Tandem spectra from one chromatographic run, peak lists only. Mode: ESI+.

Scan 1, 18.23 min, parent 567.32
<peaks>
	(177.104; 264)
	(221.119; 171)
	(241.223; 71)
	(265.117; 200)
	(283.209; 83)
	(285.115; 336)
	(309.118; 93)
	(327.301; 72)
	(329.043; 449)
	(353.137; 69)
	(371.302; 999)
	(435.327; 51)
	(479.316; 229)
	(523.308; 251)
</peaks>

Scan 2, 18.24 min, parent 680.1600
<peaks>
	(442.027; 554)
	(442.954; 579)
	(605.317; 132)
	(619.020; 685)
	(620.098; 186)
	(623.338; 260)
	(635.390; 171)
	(636.403; 119)
	(637.160; 132)
	(660.633; 422)
	(661.411; 999)
	(662.387; 333)
	(663.388; 213)
	(667.635; 153)
</peaks>

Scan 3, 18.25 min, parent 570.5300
<peaks>
	(371.260; 248)
	(553.305; 999)
	(554.310; 143)
</peaks>

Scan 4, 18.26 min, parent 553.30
<peaks>
	(177.109; 229)
	(221.111; 130)
	(227.251; 59)
	(265.142; 134)
	(271.143; 117)
	(283.272; 89)
	(309.117; 63)
	(315.218; 191)
	(327.266; 121)
	(371.260; 999)
	(465.343; 152)
	(509.377; 183)
</peaks>

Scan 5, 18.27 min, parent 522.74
<peaks>
	(268.256; 42)
	(270.277; 882)
	(271.314; 144)
	(296.363; 61)
	(298.362; 999)
</peaks>

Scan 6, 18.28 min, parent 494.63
<peaks>
	(242.261; 192)
	(268.295; 48)
	(270.336; 999)
	(271.305; 169)
	(439.277; 67)
</peaks>

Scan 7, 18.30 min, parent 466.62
<peaks>
	(214.237; 82)
	(242.274; 793)
	(270.296; 999)
	(298.353; 154)
	(383.348; 71)
</peaks>

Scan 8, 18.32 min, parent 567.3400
<peaks>
	(177.004; 303)
	(221.047; 138)
	(265.138; 161)
	(283.077; 145)
	(285.219; 350)
	(309.182; 95)
	(327.265; 111)
	(329.190; 394)
	(353.169; 81)
	(371.286; 999)
	(372.895; 66)
	(435.313; 96)
	(479.443; 376)
	(523.383; 283)
</peaks>

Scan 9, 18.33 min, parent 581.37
<peaks>
	(177.081; 285)
	(221.115; 185)
	(255.213; 150)
	(265.127; 200)
	(283.237; 106)
	(299.096; 413)
	(309.194; 148)
	(327.256; 73)
	(343.128; 610)
	(353.148; 117)
	(371.283; 999)
	(449.408; 59)
	(493.360; 416)
	(537.361; 299)
</peaks>

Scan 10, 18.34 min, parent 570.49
<peaks>
	(371.202; 165)
	(553.303; 999)
	(554.302; 117)
</peaks>

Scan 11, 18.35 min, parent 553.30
<peaks>
	(177.053; 143)
	(221.046; 124)
	(227.064; 86)
	(265.112; 118)
	(271.147; 178)
	(283.220; 43)
	(309.128; 50)
	(315.226; 230)
	(327.280; 69)
	(353.170; 56)
	(371.285; 999)
	(465.392; 111)
	(509.489; 157)
</peaks>

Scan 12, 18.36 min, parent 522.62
<peaks>
	(270.308; 721)
	(298.320; 999)
	(353.097; 67)
</peaks>

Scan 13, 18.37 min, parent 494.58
<peaks>
	(242.284; 208)
	(270.312; 999)
	(298.363; 352)
	(439.339; 110)
</peaks>

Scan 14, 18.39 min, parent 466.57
<peaks>
	(214.204; 62)
	(242.297; 749)
	(243.298; 114)
	(270.303; 999)
	(298.301; 193)
	(383.292; 73)
	(448.273; 47)
</peaks>

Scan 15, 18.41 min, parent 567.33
<peaks>
	(177.066; 305)
	(221.129; 183)
	(241.242; 70)
	(265.240; 169)
	(283.265; 144)
	(285.079; 428)
	(309.093; 117)
	(327.347; 80)
	(329.049; 536)
	(353.286; 73)
	(371.300; 999)
	(435.450; 49)
	(479.236; 255)
	(523.367; 297)
</peaks>

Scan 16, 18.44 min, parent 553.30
<peaks>
	(177.096; 317)
	(221.113; 169)
	(227.031; 73)
	(265.166; 154)
	(271.065; 243)
	(283.177; 115)
	(309.178; 89)
	(315.097; 393)
	(327.339; 98)
	(353.140; 82)
	(371.214; 999)
	(377.163; 43)
	(465.257; 226)
	(509.534; 230)
</peaks>

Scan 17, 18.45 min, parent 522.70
<peaks>
	(268.328; 49)
	(270.325; 719)
	(296.347; 50)
	(298.302; 999)
	(353.190; 66)
</peaks>

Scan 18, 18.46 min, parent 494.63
<peaks>
	(242.296; 181)
	(268.305; 41)
	(270.294; 999)
	(271.295; 182)
	(298.374; 322)
	(439.293; 192)
</peaks>

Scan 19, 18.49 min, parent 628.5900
<peaks>
	(227.183; 195)
	(415.275; 999)
	(416.314; 61)
	(610.429; 84)
	(611.303; 124)
</peaks>

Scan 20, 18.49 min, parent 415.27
<peaks>
	(132.967; 999)
	(174.896; 42)
	(177.096; 794)
	(221.110; 380)
	(223.201; 71)
	(239.122; 44)
	(265.019; 205)
	(283.195; 59)
	(309.150; 312)
	(327.116; 515)
	(353.111; 71)
	(371.292; 539)
	(397.172; 138)
</peaks>

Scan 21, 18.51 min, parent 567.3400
<peaks>
	(161.210; 43)
	(177.045; 286)
	(221.124; 262)
	(265.045; 266)
	(283.200; 93)
	(285.201; 610)
	(309.232; 118)
	(327.260; 148)
	(329.073; 597)
	(353.144; 67)
	(371.251; 999)
	(435.370; 92)
	(479.362; 226)
	(523.332; 349)
</peaks>

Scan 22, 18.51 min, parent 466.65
<peaks>
	(242.267; 796)
	(243.284; 120)
	(268.247; 62)
	(270.333; 999)
	(283.115; 42)
	(298.333; 181)
	(383.324; 97)
	(421.486; 46)
	(448.218; 72)
</peaks>

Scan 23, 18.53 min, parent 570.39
<peaks>
	(371.252; 107)
	(553.350; 999)
	(554.311; 108)
</peaks>

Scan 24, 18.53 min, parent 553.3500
<peaks>
	(177.082; 259)
	(221.085; 191)
	(227.100; 109)
	(265.120; 235)
	(271.170; 358)
	(283.184; 109)
	(309.180; 74)
	(315.198; 376)
	(327.304; 142)
	(353.308; 87)
	(371.313; 999)
	(465.388; 296)
	(509.359; 239)
</peaks>

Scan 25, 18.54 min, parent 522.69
<peaks>
	(270.330; 844)
	(298.305; 999)
	(353.204; 94)
</peaks>

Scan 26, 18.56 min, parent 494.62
<peaks>
	(242.285; 207)
	(268.293; 53)
	(270.293; 999)
	(271.309; 140)
	(298.356; 290)
	(299.362; 76)
	(383.252; 56)
	(439.218; 250)
</peaks>

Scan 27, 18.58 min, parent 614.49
<peaks>
	(221.107; 48)
	(257.184; 97)
	(265.180; 67)
	(301.132; 142)
	(309.245; 48)
	(353.167; 42)
	(415.322; 733)
	(521.192; 52)
	(539.301; 94)
	(579.163; 165)
	(597.284; 999)
</peaks>

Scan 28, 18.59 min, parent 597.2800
<peaks>
	(177.037; 138)
	(221.168; 142)
	(227.155; 123)
	(257.237; 473)
	(265.052; 466)
	(301.174; 761)
	(309.128; 249)
	(353.034; 126)
	(415.244; 504)
	(433.028; 120)
	(495.319; 210)
	(521.112; 248)
	(539.394; 337)
	(579.264; 999)
</peaks>

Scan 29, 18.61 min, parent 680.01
<peaks>
	(441.929; 318)
	(443.028; 381)
	(573.450; 161)
	(591.519; 210)
	(601.158; 138)
	(618.170; 225)
	(619.107; 519)
	(620.217; 111)
	(623.382; 231)
	(636.316; 396)
	(637.246; 207)
	(660.528; 406)
	(661.414; 999)
	(662.588; 196)
</peaks>

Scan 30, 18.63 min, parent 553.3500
<peaks>
	(177.062; 321)
	(221.165; 207)
	(227.008; 94)
	(265.081; 352)
	(271.218; 382)
	(283.249; 87)
	(309.094; 93)
	(315.187; 374)
	(327.219; 131)
	(353.189; 105)
	(371.300; 999)
	(421.270; 62)
	(465.418; 358)
	(509.420; 299)
</peaks>

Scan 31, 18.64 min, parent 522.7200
<peaks>
	(270.293; 700)
	(298.371; 999)
	(353.161; 116)
	(425.397; 72)
</peaks>

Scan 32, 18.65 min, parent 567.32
<peaks>
	(177.064; 246)
	(221.104; 194)
	(241.224; 100)
	(265.145; 170)
	(283.322; 88)
	(285.158; 390)
	(309.024; 93)
	(327.219; 130)
	(329.146; 500)
	(353.181; 82)
	(371.328; 999)
	(391.421; 49)
	(479.365; 310)
	(523.329; 293)
</peaks>

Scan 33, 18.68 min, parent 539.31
<peaks>
	(177.103; 197)
	(212.888; 68)
	(221.096; 149)
	(257.108; 293)
	(265.090; 165)
	(283.236; 105)
	(301.119; 307)
	(309.055; 80)
	(327.197; 85)
	(353.170; 71)
	(371.284; 999)
	(451.330; 252)
	(495.357; 159)
</peaks>

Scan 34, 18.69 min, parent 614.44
<peaks>
	(257.134; 60)
	(265.077; 54)
	(301.115; 68)
	(415.211; 999)
	(579.141; 106)
	(596.709; 112)
	(597.361; 539)
</peaks>

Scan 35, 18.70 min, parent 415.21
<peaks>
	(130.950; 46)
	(133.004; 999)
	(177.045; 784)
	(221.053; 488)
	(239.050; 54)
	(265.130; 229)
	(309.159; 226)
	(327.163; 500)
	(353.209; 83)
	(371.274; 422)
	(397.254; 115)
</peaks>

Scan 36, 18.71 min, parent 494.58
<peaks>
	(242.257; 192)
	(268.301; 54)
	(270.294; 999)
	(298.338; 333)
	(383.161; 85)
	(439.324; 479)
	(476.229; 57)
	(477.252; 44)
</peaks>

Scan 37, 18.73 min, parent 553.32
<peaks>
	(177.119; 324)
	(221.107; 299)
	(227.182; 103)
	(265.106; 227)
	(271.147; 338)
	(283.132; 140)
	(309.268; 120)
	(315.204; 462)
	(327.262; 95)
	(353.244; 87)
	(371.199; 999)
	(421.336; 60)
	(465.285; 374)
	(509.373; 186)
</peaks>

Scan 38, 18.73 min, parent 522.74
<peaks>
	(270.294; 772)
	(271.297; 136)
	(298.349; 999)
	(353.246; 134)
	(425.426; 104)
	(504.385; 41)
</peaks>

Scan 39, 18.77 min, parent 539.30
<peaks>
	(177.095; 289)
	(212.849; 57)
	(221.052; 179)
	(257.181; 330)
	(265.202; 153)
	(283.187; 91)
	(301.148; 376)
	(309.143; 95)
	(327.183; 65)
	(353.155; 61)
	(371.294; 999)
	(407.378; 66)
	(451.381; 285)
	(495.352; 154)
</peaks>

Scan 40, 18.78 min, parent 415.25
<peaks>
	(133.010; 999)
	(177.044; 595)
	(221.083; 239)
	(239.081; 51)
	(265.100; 312)
	(309.024; 265)
	(327.273; 435)
	(353.175; 42)
	(371.242; 329)
	(397.167; 112)
</peaks>

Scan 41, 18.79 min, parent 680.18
<peaks>
	(442.100; 314)
	(443.018; 321)
	(567.192; 129)
	(591.689; 139)
	(618.287; 139)
	(619.089; 422)
	(623.507; 232)
	(660.729; 372)
	(661.530; 999)
	(662.467; 197)
	(663.308; 136)
	(667.128; 129)
	(669.231; 129)
	(671.071; 130)
</peaks>

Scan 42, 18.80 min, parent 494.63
<peaks>
	(268.307; 60)
	(270.308; 999)
	(298.348; 341)
	(383.216; 112)
	(439.237; 733)
	(463.395; 62)
	(476.267; 126)
	(477.435; 52)
</peaks>

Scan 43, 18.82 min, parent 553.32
<peaks>
	(177.054; 298)
	(221.156; 195)
	(227.173; 103)
	(265.157; 210)
	(271.240; 205)
	(283.195; 98)
	(309.091; 115)
	(315.091; 342)
	(327.286; 105)
	(353.247; 60)
	(371.283; 999)
	(465.379; 235)
	(509.438; 200)
	(534.730; 63)
</peaks>

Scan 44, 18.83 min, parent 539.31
<peaks>
	(177.100; 341)
	(221.146; 170)
	(257.088; 400)
	(265.106; 175)
	(277.164; 382)
	(283.223; 172)
	(301.265; 347)
	(327.224; 165)
	(371.201; 999)
	(451.337; 226)
	(479.228; 233)
	(495.416; 280)
	(520.805; 239)
	(537.669; 242)
</peaks>

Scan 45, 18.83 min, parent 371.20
<peaks>
	(132.962; 999)
	(175.088; 80)
	(177.076; 688)
	(195.246; 71)
	(221.052; 230)
	(239.101; 128)
	(265.024; 276)
	(283.229; 325)
	(309.172; 47)
	(327.196; 515)
	(353.068; 215)
</peaks>

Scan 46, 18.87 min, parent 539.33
<peaks>
	(177.084; 273)
	(221.011; 171)
	(257.146; 395)
	(265.113; 163)
	(283.181; 63)
	(301.230; 423)
	(309.207; 112)
	(327.252; 113)
	(353.185; 66)
	(371.270; 999)
	(407.302; 70)
	(451.275; 263)
	(495.304; 193)
</peaks>

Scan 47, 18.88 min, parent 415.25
<peaks>
	(132.987; 999)
	(175.126; 69)
	(177.085; 930)
	(221.046; 364)
	(223.182; 52)
	(239.149; 73)
	(265.064; 307)
	(283.194; 98)
	(309.148; 387)
	(327.220; 611)
	(353.365; 71)
	(371.208; 547)
	(397.272; 203)
</peaks>

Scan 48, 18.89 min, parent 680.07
<peaks>
	(442.037; 240)
	(443.096; 294)
	(605.357; 121)
	(618.357; 157)
	(619.075; 424)
	(622.833; 216)
	(623.520; 206)
	(637.300; 121)
	(660.775; 580)
	(661.544; 999)
	(662.554; 283)
	(665.945; 125)
	(667.954; 239)
	(670.319; 141)
</peaks>

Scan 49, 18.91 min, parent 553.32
<peaks>
	(177.089; 268)
	(221.172; 186)
	(227.120; 157)
	(265.099; 183)
	(271.111; 386)
	(283.173; 80)
	(309.196; 92)
	(315.124; 384)
	(327.322; 95)
	(353.142; 109)
	(371.258; 999)
	(421.435; 53)
	(465.351; 265)
	(509.355; 240)
</peaks>

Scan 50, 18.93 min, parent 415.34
<peaks>
	(132.949; 999)
	(175.068; 47)
	(177.088; 695)
	(221.094; 352)
	(222.899; 55)
	(265.062; 227)
	(283.134; 72)
	(309.199; 276)
	(327.231; 408)
	(353.058; 40)
	(371.199; 359)
	(397.360; 138)
</peaks>

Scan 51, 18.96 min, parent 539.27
<peaks>
	(177.106; 287)
	(212.753; 79)
	(221.136; 209)
	(257.087; 344)
	(265.074; 190)
	(283.263; 108)
	(301.204; 351)
	(309.129; 139)
	(327.252; 85)
	(353.273; 102)
	(371.205; 999)
	(407.289; 68)
	(451.380; 281)
	(495.402; 239)
</peaks>

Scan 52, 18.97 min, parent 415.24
<peaks>
	(133.082; 999)
	(174.985; 72)
	(177.075; 754)
	(221.047; 364)
	(239.089; 45)
	(265.065; 164)
	(283.208; 82)
	(309.106; 295)
	(327.254; 468)
	(353.283; 80)
	(371.244; 423)
	(397.146; 125)
</peaks>

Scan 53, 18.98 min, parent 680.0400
<peaks>
	(441.870; 150)
	(443.016; 259)
	(485.054; 119)
	(539.541; 147)
	(618.965; 363)
	(623.298; 328)
	(635.745; 117)
	(660.502; 249)
	(661.386; 999)
	(662.308; 516)
	(663.482; 164)
	(667.576; 161)
	(668.779; 134)
	(672.944; 117)
</peaks>

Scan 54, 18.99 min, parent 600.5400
<peaks>
	(327.241; 45)
	(415.236; 999)
	(416.306; 50)
	(582.590; 118)
	(583.327; 172)
</peaks>

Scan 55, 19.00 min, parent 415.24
<peaks>
	(132.971; 999)
	(175.115; 49)
	(177.091; 712)
	(195.137; 44)
	(221.122; 313)
	(239.234; 56)
	(265.104; 227)
	(283.238; 126)
	(309.130; 244)
	(327.218; 461)
	(353.202; 77)
	(371.206; 413)
	(397.285; 91)
</peaks>

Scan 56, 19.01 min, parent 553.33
<peaks>
	(177.046; 291)
	(221.012; 187)
	(227.144; 490)
	(265.081; 170)
	(267.251; 45)
	(271.133; 352)
	(283.239; 88)
	(309.222; 78)
	(315.167; 372)
	(327.300; 103)
	(371.293; 999)
	(465.417; 352)
	(509.389; 283)
</peaks>

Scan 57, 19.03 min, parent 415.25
<peaks>
	(130.941; 80)
	(133.078; 971)
	(175.080; 58)
	(177.058; 999)
	(221.195; 376)
	(239.209; 140)
	(265.146; 239)
	(283.207; 87)
	(309.147; 293)
	(327.292; 558)
	(353.267; 47)
	(371.200; 498)
	(397.213; 227)
</peaks>

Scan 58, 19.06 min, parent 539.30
<peaks>
	(176.976; 290)
	(213.153; 62)
	(221.126; 186)
	(257.132; 401)
	(265.079; 203)
	(283.170; 131)
	(301.185; 525)
	(309.115; 101)
	(327.201; 126)
	(353.196; 90)
	(371.222; 999)
	(407.306; 43)
	(451.310; 278)
	(495.334; 291)
</peaks>

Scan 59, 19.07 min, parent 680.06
<peaks>
	(442.010; 113)
	(443.111; 196)
	(484.971; 137)
	(567.464; 121)
	(618.935; 207)
	(621.106; 108)
	(623.292; 321)
	(632.654; 126)
	(646.312; 137)
	(647.421; 115)
	(660.533; 316)
	(661.492; 999)
	(662.581; 339)
	(663.501; 190)
</peaks>

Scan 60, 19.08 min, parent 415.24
<peaks>
	(131.020; 68)
	(132.973; 999)
	(175.005; 60)
	(177.024; 813)
	(221.079; 470)
	(223.187; 48)
	(239.195; 94)
	(265.153; 272)
	(283.199; 101)
	(309.175; 279)
	(327.236; 492)
	(353.244; 46)
	(371.299; 426)
	(397.291; 215)
</peaks>

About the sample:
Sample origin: Pelagomonas sp.
Instrument: LTQ XL
Preparation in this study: Total lipid extracts of phytoplankton cultures analysed by LC-MS on an LTQ XL in positive ion mode.
This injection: extract: total lipid extract; medium: iron-free medium; method: LTQ XL, positive mode; strain: CCMP1756
Dataset: Eukaryotic marine phytoplankton cultures total lipid extracts positive mode
Accession: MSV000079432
